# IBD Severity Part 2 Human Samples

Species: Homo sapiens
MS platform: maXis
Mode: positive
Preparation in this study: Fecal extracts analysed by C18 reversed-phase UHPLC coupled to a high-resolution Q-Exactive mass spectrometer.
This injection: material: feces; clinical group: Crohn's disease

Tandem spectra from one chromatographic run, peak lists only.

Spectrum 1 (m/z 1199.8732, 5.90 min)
<mz>415.281 416.285 433.292 611.428 611.930 804.566 805.069 807.576 808.579 809.582</mz>
<y>36 10 7 11 8 10 10 100 54 14</y>

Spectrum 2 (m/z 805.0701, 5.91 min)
<mz>357.278 358.282 375.290 415.281 416.285 417.290 433.292 434.297 787.519 788.520</mz>
<y>65 17 3 100 19 2 22 4 6 3</y>

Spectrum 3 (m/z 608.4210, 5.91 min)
<mz>275.202 339.268 357.278 358.282 359.285 431.248 432.251 449.257 450.260 467.268</mz>
<y>2 4 100 29 3 10 3 29 9 6</y>

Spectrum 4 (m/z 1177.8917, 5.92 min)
<mz>357.279 358.282 359.285 375.289 376.293 393.300 749.573 785.594 786.597 787.601</mz>
<y>100 35 4 48 13 12 6 35 19 5</y>

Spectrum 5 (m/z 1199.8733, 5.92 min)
<mz>357.279 415.282 416.285 433.292 434.297 611.428 611.930 807.576 808.580 809.581</mz>
<y>9 100 27 22 6 10 8 37 20 6</y>

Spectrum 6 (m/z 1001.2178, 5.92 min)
<mz>357.279 358.283 415.283 611.428 611.931 795.562 796.063 804.567 805.069 805.547</mz>
<y>100 24 29 70 59 30 30 48 48 24</y>

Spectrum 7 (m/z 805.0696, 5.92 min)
<mz>357.278 358.282 375.289 415.282 416.285 417.290 433.292 434.296 787.519 788.520</mz>
<y>59 14 3 100 21 2 21 4 6 3</y>

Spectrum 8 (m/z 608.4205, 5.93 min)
<mz>275.198 339.268 357.278 358.282 359.284 415.279 431.247 449.257 450.262 467.268</mz>
<y>3 3 100 27 3 4 10 33 8 6</y>

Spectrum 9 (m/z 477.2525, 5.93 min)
<mz>395.226 413.235 414.238 431.247 432.249 433.250 449.257 450.260 451.263 467.267</mz>
<y>15 27 7 64 21 5 100 29 6 14</y>

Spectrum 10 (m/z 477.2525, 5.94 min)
<mz>395.226 413.238 414.242 431.247 432.251 449.257 450.260 451.264 467.268 468.272</mz>
<y>20 32 8 76 22 100 30 5 17 5</y>

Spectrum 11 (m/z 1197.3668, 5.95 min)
<mz>415.282 416.287 433.294 611.428 611.930 804.566 805.067 807.576 808.580 809.583</mz>
<y>37 9 8 9 8 9 8 100 44 10</y>

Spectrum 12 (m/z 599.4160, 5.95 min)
<mz>357.278 358.282 359.288 415.282 416.288 431.246 433.294 449.258 450.260 518.283</mz>
<y>100 29 5 34 9 11 13 20 13 5</y>

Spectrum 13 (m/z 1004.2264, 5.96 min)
<mz>357.278 358.282 415.283 611.429 611.931 787.059 796.066 804.571 805.069 805.561</mz>
<y>100 23 34 34 26 18 19 21 32 24</y>

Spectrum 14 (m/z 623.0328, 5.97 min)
<mz>393.969 413.977 415.976 455.986 475.991 477.988 540.004 541.015 558.016 623.032</mz>
<y>10 7 7 13 15 28 73 5 24 100</y>

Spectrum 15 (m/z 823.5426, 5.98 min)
<mz>357.279 401.340 431.248 437.263 449.257 450.262 467.268 627.391 627.899 823.540</mz>
<y>12 6 26 6 39 13 23 17 8 100</y>

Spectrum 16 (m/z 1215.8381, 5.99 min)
<mz>357.278 437.369 823.539 824.036 824.545 825.546 826.551 827.534 829.557 830.563</mz>
<y>3 3 100 3 60 17 5 2 10 2</y>

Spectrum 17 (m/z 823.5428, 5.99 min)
<mz>357.278 401.342 431.249 437.266 449.257 450.259 467.268 627.393 627.896 823.539</mz>
<y>20 15 25 9 32 9 19 13 15 100</y>

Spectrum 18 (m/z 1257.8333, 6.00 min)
<mz>473.241 474.244 475.239 476.244 807.566 823.545 865.532 866.541 867.532 868.537</mz>
<y>100 30 39 9 7 7 48 30 24 8</y>

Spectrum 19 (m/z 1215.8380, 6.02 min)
<mz>821.530 822.526 823.543 824.053 824.543 825.549 826.555 827.541 829.547 830.541</mz>
<y>21 19 100 4 54 18 4 6 13 5</y>

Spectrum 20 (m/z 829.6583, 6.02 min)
<mz>299.256 300.261 357.278 358.279 365.317 383.330 401.341 402.348 437.263 440.273</mz>
<y>100 13 70 23 14 54 70 21 46 22</y>

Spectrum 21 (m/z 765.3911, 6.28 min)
<mz>95.083 765.385</mz>
<y>5 100</y>

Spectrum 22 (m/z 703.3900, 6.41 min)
<mz>534.020 541.337 703.388</mz>
<y>4 10 100</y>

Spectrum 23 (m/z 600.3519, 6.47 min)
<mz>122.059 180.100 188.091 230.044 306.073 313.153 314.159 478.234 516.312 517.313</mz>
<y>22 8 14 20 7 100 16 11 26 7</y>

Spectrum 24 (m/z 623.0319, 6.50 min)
<mz>331.954 351.961 353.957 393.972 455.985 475.990 477.987 540.007 558.016 623.030</mz>
<y>11 7 8 12 13 11 23 82 23 100</y>

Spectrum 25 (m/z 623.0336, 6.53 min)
<mz>393.970 413.975 415.973 455.993 475.994 477.988 540.006 541.006 558.016 623.031</mz>
<y>15 10 12 10 17 29 93 9 26 100</y>

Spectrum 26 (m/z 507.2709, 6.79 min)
<mz>86.094 104.105 124.998 155.008 184.072 195.001 313.272 314.275 505.308 507.267</mz>
<y>23 100 18 7 88 18 13 9 8 11</y>

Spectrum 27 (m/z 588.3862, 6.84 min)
<mz>180.099 181.100 273.161 299.136 301.154 302.158 303.168 304.170 466.235 588.388</mz>
<y>30 5 3 3 100 15 24 3 11 6</y>

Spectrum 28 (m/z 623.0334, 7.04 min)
<mz>393.970 413.976 415.971 455.986 475.994 477.988 540.007 541.009 558.016 623.033</mz>
<y>24 10 12 14 18 32 96 12 27 100</y>

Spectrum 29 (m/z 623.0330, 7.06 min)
<mz>393.970 413.976 415.970 455.986 475.994 477.987 540.005 541.008 558.019 623.033</mz>
<y>13 14 12 20 15 39 79 10 26 100</y>

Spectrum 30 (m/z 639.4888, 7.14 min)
<mz>321.209 339.220 340.225 357.231 358.235 375.241 376.245 639.486</mz>
<y>12 68 21 100 21 40 11 28</y>

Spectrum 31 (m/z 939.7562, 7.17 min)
<mz>345.239 357.234 639.488 640.492 641.495 643.476</mz>
<y>7 6 100 35 11 2</y>

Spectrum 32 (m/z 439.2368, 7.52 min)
<mz>319.194 320.197 321.211 337.203 338.209 355.212 356.216 437.214</mz>
<y>50 9 4 100 17 17 5 3</y>

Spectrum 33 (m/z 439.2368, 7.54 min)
<mz>112.993 193.083 319.192 320.197 337.205 338.207 339.208 355.217 437.198</mz>
<y>5 4 34 13 100 25 5 12 4</y>

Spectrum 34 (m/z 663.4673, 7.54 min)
<mz>323.140 663.465</mz>
<y>3 100</y>

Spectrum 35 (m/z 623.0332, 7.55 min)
<mz>393.970 415.971 475.991 477.989 540.005 541.010 558.015 619.441 620.440 623.032</mz>
<y>25 17 27 39 95 16 33 28 22 100</y>

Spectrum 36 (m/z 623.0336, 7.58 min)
<mz>393.970 413.973 415.971 455.987 475.995 477.991 540.004 558.019 619.438 623.032</mz>
<y>21 13 13 17 16 40 93 31 15 100</y>

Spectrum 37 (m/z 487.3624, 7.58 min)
<mz>83.085 305.164 319.193 337.202 377.145 485.321 487.360</mz>
<y>2 2 2 10 2 2 100</y>

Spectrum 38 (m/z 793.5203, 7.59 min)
<mz>80.949 319.198 337.206 338.206 377.267 393.229 394.231 437.199 439.235 440.239</mz>
<y>9 43 88 15 16 100 19 7 51 10</y>

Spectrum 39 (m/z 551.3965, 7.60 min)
<mz>197.119 206.123 243.141 337.204 337.275 374.257 374.759 375.261 376.753 393.230</mz>
<y>5 4 11 7 3 100 40 10 3 7</y>

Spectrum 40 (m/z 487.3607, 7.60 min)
<mz>80.947 312.084 319.191 337.205 338.216 377.159 485.326 487.360</mz>
<y>3 2 5 10 4 3 3 100</y>

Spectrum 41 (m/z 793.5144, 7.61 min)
<mz>80.948 319.197 337.204 338.209 377.266 393.231 394.235 437.195 439.235 440.239</mz>
<y>30 38 86 17 19 100 30 18 85 17</y>

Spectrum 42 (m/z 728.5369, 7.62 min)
<mz>374.256 374.760 375.756 377.264 378.270 379.265 551.402 551.894</mz>
<y>22 7 2 100 19 3 2 4</y>

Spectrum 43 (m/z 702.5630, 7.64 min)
<mz>80.947 173.130 229.154 337.202 348.285 349.290 350.298 377.269 699.421</mz>
<y>5 5 6 6 100 13 6 59 5</y>

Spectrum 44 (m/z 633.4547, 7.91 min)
<mz>199.137 455.354 456.355 500.780 630.437 631.380 633.457</mz>
<y>4 8 4 4 6 6 100</y>

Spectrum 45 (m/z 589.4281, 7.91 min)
<mz>226.899 411.354 587.409 589.432</mz>
<y>4 4 4 100</y>

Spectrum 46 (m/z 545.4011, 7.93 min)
<mz>159.099 163.152 527.387 543.362 545.403</mz>
<y>2 3 2 3 100</y>

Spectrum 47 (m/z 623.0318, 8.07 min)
<mz>393.969 413.975 415.971 455.986 475.993 477.989 540.005 541.007 558.021 623.032</mz>
<y>18 10 11 20 23 31 86 11 27 100</y>

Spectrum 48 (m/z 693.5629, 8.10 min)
<mz>155.009 337.269 338.275 355.265 376.236 379.151 379.278 380.287 381.292 690.485</mz>
<y>4 100 20 8 5 5 51 10 4 5</y>

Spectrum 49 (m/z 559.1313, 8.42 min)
<mz>123.043 207.024 223.067 225.063 287.008 356.063 357.059 358.065 557.382 559.131</mz>
<y>4 3 3 4 3 3 3 3 4 100</y>

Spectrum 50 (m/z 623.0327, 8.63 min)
<mz>289.943 351.962 393.970 415.973 455.987 475.995 477.987 540.003 558.015 623.031</mz>
<y>7 7 13 10 17 16 37 82 26 100</y>

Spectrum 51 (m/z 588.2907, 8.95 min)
<mz>176.880 184.890 226.948 299.138 300.143 301.154 302.156 317.214 319.268</mz>
<y>4 6 5 100 10 53 9 6 4</y>

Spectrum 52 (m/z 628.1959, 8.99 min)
<mz>73.046 223.062 224.068 281.054 285.009 299.059 355.068 356.069 359.032 372.105</mz>
<y>26 75 27 39 41 45 93 100 33 29</y>

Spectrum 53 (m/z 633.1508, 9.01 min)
<mz>73.046 223.064 285.009 299.061 300.060 356.073 357.070 629.468 630.485 633.151</mz>
<y>2 2 2 3 2 3 5 2 1 100</y>

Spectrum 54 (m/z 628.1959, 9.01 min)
<mz>73.046 223.062 225.041 281.051 285.009 299.062 355.071 356.069 357.067 359.031</mz>
<y>19 60 20 22 21 26 100 36 28 26</y>

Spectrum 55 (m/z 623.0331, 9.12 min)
<mz>331.954 393.970 413.975 415.972 455.986 475.996 477.989 540.004 558.015 623.031</mz>
<y>9 21 13 14 16 12 30 91 26 100</y>

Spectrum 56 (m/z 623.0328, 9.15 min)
<mz>331.952 393.970 413.975 415.973 455.989 475.990 477.991 540.005 558.013 623.033</mz>
<y>9 16 7 8 20 14 29 97 20 100</y>

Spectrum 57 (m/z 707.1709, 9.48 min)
<mz>284.808 705.457 705.532 707.170</mz>
<y>6 6 5 100</y>

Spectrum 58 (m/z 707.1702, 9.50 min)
<mz>223.063 299.071 341.019 355.069 356.068 357.068 359.025 360.031 431.088 707.168</mz>
<y>3 1 1 3 2 1 2 2 2 100</y>

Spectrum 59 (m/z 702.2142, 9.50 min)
<mz>223.063 285.013 299.062 355.071 356.073 359.028 360.027 371.100 429.092 445.118</mz>
<y>43 28 49 100 30 29 20 25 30 20</y>

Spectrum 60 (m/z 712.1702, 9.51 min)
<mz>284.815 708.169 709.167 710.168 712.170</mz>
<y>2 18 100 56 8</y>

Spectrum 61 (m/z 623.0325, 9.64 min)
<mz>393.972 413.978 415.969 455.985 475.993 477.989 540.006 541.007 558.015 623.032</mz>
<y>15 11 13 19 29 39 84 10 28 100</y>

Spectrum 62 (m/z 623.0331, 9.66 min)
<mz>393.971 413.977 415.974 455.987 475.995 477.990 540.007 541.010 558.019 623.033</mz>
<y>20 12 13 24 12 30 82 11 32 100</y>

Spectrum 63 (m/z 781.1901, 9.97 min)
<mz>223.062 299.062 355.068 356.071 357.065 359.026 371.100 372.104 373.099 781.190</mz>
<y>4 4 9 4 5 4 4 4 4 100</y>

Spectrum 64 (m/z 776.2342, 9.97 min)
<mz>223.064 299.061 300.062 355.069 356.071 357.070 359.029 371.100 372.101 429.090</mz>
<y>49 44 22 100 32 16 18 70 27 36</y>

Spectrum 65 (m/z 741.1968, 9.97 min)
<mz>167.054 239.094 281.049 299.061 300.061 301.060 355.070 359.030 360.031 415.031</mz>
<y>22 30 39 100 25 24 21 38 24 18</y>

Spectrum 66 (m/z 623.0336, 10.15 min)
<mz>393.971 413.978 415.975 455.988 475.992 477.988 540.005 541.010 558.015 623.031</mz>
<y>8 11 8 13 15 26 71 8 23 100</y>

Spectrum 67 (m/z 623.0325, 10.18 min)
<mz>331.953 393.970 415.970 455.989 475.994 477.987 540.005 541.005 558.017 623.031</mz>
<y>9 14 10 7 11 30 76 8 26 100</y>

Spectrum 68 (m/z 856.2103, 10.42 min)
<mz>223.063 299.063 355.069 357.068 358.069 371.100 372.099 373.098 431.087 856.210</mz>
<y>13 14 39 31 15 23 15 28 18 100</y>

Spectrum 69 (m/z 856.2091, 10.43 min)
<mz>223.062 299.064 355.071 356.070 357.070 358.072 371.101 372.101 373.097 856.210</mz>
<y>17 14 42 33 21 14 14 21 25 100</y>

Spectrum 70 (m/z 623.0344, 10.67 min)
<mz>393.972 413.978 415.977 455.987 475.991 477.989 540.004 541.011 558.016 623.031</mz>
<y>20 14 10 9 14 30 100 10 33 90</y>

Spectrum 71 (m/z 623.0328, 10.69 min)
<mz>393.967 413.975 415.970 455.985 475.993 477.991 540.005 541.003 558.016 623.032</mz>
<y>19 20 15 16 13 28 82 12 32 100</y>

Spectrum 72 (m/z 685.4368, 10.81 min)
<mz>64.976 80.948 193.084 197.076 325.158 395.170 519.255 683.357 683.640 685.437</mz>
<y>8 6 6 9 6 13 9 6 10 100</y>

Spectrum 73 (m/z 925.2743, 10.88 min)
<mz>223.065 299.062 355.070 356.068 359.028 371.098 372.101 373.097 429.090 445.121</mz>
<y>22 28 100 42 18 62 22 20 46 26</y>

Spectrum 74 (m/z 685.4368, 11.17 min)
<mz>80.948 90.978 120.986 123.042 197.080 216.920 237.113 295.105 519.268 685.437</mz>
<y>3 6 3 4 5 5 3 3 3 100</y>

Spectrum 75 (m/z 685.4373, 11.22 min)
<mz>685.436</mz>
<y>100</y>

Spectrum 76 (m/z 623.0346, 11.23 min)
<mz>80.947 158.962 331.947 395.968 455.984 477.990 540.009 540.984 558.024 623.033</mz>
<y>14 13 14 12 13 43 100 15 14 66</y>

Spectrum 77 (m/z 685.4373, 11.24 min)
<mz>685.437</mz>
<y>100</y>

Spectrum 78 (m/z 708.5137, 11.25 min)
<mz>495.265 496.269 551.330 552.332 553.336 607.391 608.400 609.393 663.452 664.459</mz>
<y>60 19 96 41 8 93 32 9 100 60</y>

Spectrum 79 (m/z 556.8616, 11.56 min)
<mz>80.946 90.975 148.982 158.964 216.921 226.951 352.900 443.220 555.225 555.284</mz>
<y>18 35 21 39 61 100 18 17 20 50</y>

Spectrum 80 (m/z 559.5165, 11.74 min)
<mz>80.947 148.978 158.970 162.997 209.072 216.921 226.950 293.139 557.480 559.515</mz>
<y>8 7 9 7 8 25 21 6 10 100</y>

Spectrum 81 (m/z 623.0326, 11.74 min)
<mz>158.962 226.951 415.961 475.998 477.994 540.008 558.011 619.652 620.412 623.038</mz>
<y>22 47 30 38 42 100 32 19 22 98</y>

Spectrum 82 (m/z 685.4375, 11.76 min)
<mz>64.979 80.946 158.961 216.921 226.951 319.150 682.570 683.352 683.629 685.436</mz>
<y>2 3 4 4 5 2 3 3 3 100</y>

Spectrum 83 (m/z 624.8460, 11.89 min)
<mz>226.953 352.896 362.926 622.029 623.031 623.232 623.300</mz>
<y>11 3 2 100 17 2 2</y>

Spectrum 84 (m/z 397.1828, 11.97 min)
<mz>64.979 80.946 90.975 117.958 123.040 132.986 158.961 184.889 378.314 380.314</mz>
<y>5 5 100 5 12 12 9 4 4 5</y>

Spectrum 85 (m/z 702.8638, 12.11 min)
<mz>90.975 158.963 226.951 227.951 294.936 362.925 363.931 371.817 430.912</mz>
<y>9 11 100 7 7 27 2 2 11</y>

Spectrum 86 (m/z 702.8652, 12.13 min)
<mz>90.975 158.963 226.951 227.954 294.937 362.926 363.928 430.913</mz>
<y>7 20 100 2 8 23 2 10</y>

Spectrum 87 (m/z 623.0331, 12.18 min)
<mz>331.946 393.972 415.974 455.990 475.993 477.986 540.006 541.006 558.019 623.034</mz>
<y>10 9 7 11 17 29 83 6 20 100</y>

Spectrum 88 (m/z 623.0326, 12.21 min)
<mz>331.956 393.967 413.979 415.968 455.986 475.990 477.990 540.006 558.016 623.031</mz>
<y>7 14 9 12 10 15 27 80 23 100</y>

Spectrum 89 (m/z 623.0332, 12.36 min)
<mz>331.954 393.969 415.973 455.988 475.994 477.989 540.006 541.011 558.016 623.032</mz>
<y>6 9 6 8 11 24 72 7 19 100</y>
